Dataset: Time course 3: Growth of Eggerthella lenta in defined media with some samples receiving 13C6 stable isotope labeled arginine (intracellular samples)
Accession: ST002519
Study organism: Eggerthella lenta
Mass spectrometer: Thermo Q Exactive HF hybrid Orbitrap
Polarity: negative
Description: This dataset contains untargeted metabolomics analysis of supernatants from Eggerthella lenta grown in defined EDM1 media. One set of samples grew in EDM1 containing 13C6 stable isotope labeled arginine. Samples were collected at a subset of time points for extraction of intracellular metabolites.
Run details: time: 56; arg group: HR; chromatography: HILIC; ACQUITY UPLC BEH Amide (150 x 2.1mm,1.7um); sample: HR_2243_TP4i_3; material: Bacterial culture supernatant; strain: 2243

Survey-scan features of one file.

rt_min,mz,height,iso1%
3.04,91.0009,1.7e4,-
3.04,136.9915,1.5e4,-
3.11,130.0510,9.7e4,-
3.11,112.9810,1.6e4,-
3.13,111.0201,1.5e5,-
3.13,174.0595,3.9e4,-
3.13,112.9646,2.7e4,-
3.13,260.9165,1.7e4,-
3.13,231.8708,1.4e4,-
3.13,301.8264,1.4e4,-
3.14,212.0195,2.3e4,-
3.14,294.8968,1.6e4,-
3.15,100.9337,1.7e5,-
3.15,112.9884,3.4e4,-
3.16,335.8914,3.6e4,-
3.16,200.0753,3.3e4,-
3.16,131.0543,1.7e4,-
3.16,206.9219,1.4e4,-
3.16,190.9385,1.4e4,-
3.20,91.0200,5.1e4,-
3.24,133.0122,4.8e4,-
3.28,190.9779,2.4e4,-
3.28,146.9721,1.6e4,-
3.29,218.1035,2.5e4,-
3.29,146.9417,1.4e4,-
3.31,91.0073,1.8e4,-
3.31,219.1070,1.5e4,-
3.33,102.9569,1.5e4,-
3.34,233.9833,2.2e4,-
3.35,198.0621,2.6e4,-
3.35,249.0594,2.4e4,-
3.35,161.0628,1.5e4,-
3.37,173.0401,4.4e4,-
3.37,113.0066,2.2e4,-
3.37,212.1291,1.6e4,-
3.38,171.0431,1.2e5,-
3.38,112.9633,3.4e4,-
3.39,191.9285,2.0e4,-
3.39,214.8228,1.8e4,-
3.39,146.9059,1.8e4,-
3.39,205.0542,1.6e4,-
3.39,277.8770,1.4e4,-
3.40,168.0667,1.9e4,-
3.40,174.9264,1.7e4,-
3.41,91.0195,4.8e4,-
3.41,61.9972,4.1e4,-
3.41,113.0076,3.1e4,-
3.43,93.0459,2.1e5,6
3.43,140.9861,4.8e4,-
3.44,133.0507,4.4e4,-
3.44,234.9343,3.1e4,-
3.44,200.0314,2.3e4,-
3.44,251.0289,2.0e4,-
3.45,100.9337,1.7e5,-
3.45,282.9663,1.8e4,-
3.47,212.0635,1.4e4,-
3.50,61.9799,2.5e4,-
3.50,112.9649,1.9e4,-
3.51,177.9032,1.7e4,-
3.53,285.9088,4.7e4,-
3.53,205.8399,4.1e4,-
3.53,146.9415,1.4e4,-
3.55,61.9978,2.3e4,-
3.57,100.9337,1.8e5,-
3.58,119.9470,2.9e4,-
3.62,142.9290,1.5e4,-
3.64,112.9899,2.5e4,-
3.64,316.8333,1.8e4,-
3.65,192.9110,1.4e4,-
3.67,135.0107,8.3e4,-
3.67,113.9263,2.8e4,-
3.67,181.0507,2.1e4,-
3.67,124.8913,1.9e4,-
3.67,169.0508,1.8e4,-
3.68,128.0096,1.8e4,-
3.68,214.9371,1.4e4,-
3.71,212.1293,1.9e4,-
3.72,117.0132,1.8e4,-
3.72,112.9809,1.5e4,-
3.73,195.8110,7.5e4,-
3.73,224.8271,2.5e4,-
3.73,187.9077,1.7e4,-
3.73,172.9543,1.6e4,-
3.73,261.9420,1.6e4,-
3.74,216.9442,1.2e5,-
3.74,143.8652,7.7e4,-
3.74,296.9301,1.9e4,-
3.74,218.9446,1.7e4,-
3.74,298.9306,1.5e4,-
3.75,73.0295,1.1e5,-
3.75,206.9154,8.6e4,-
3.75,99.0089,8.1e4,-
3.75,140.9862,6.1e4,-
3.75,115.0209,6.1e4,-
3.75,233.9359,6.0e4,-
3.75,257.9476,3.6e4,-
3.75,279.8578,3.2e4,-
3.75,66.0098,2.3e4,-
3.75,185.0069,2.3e4,-
3.75,269.9113,2.1e4,-
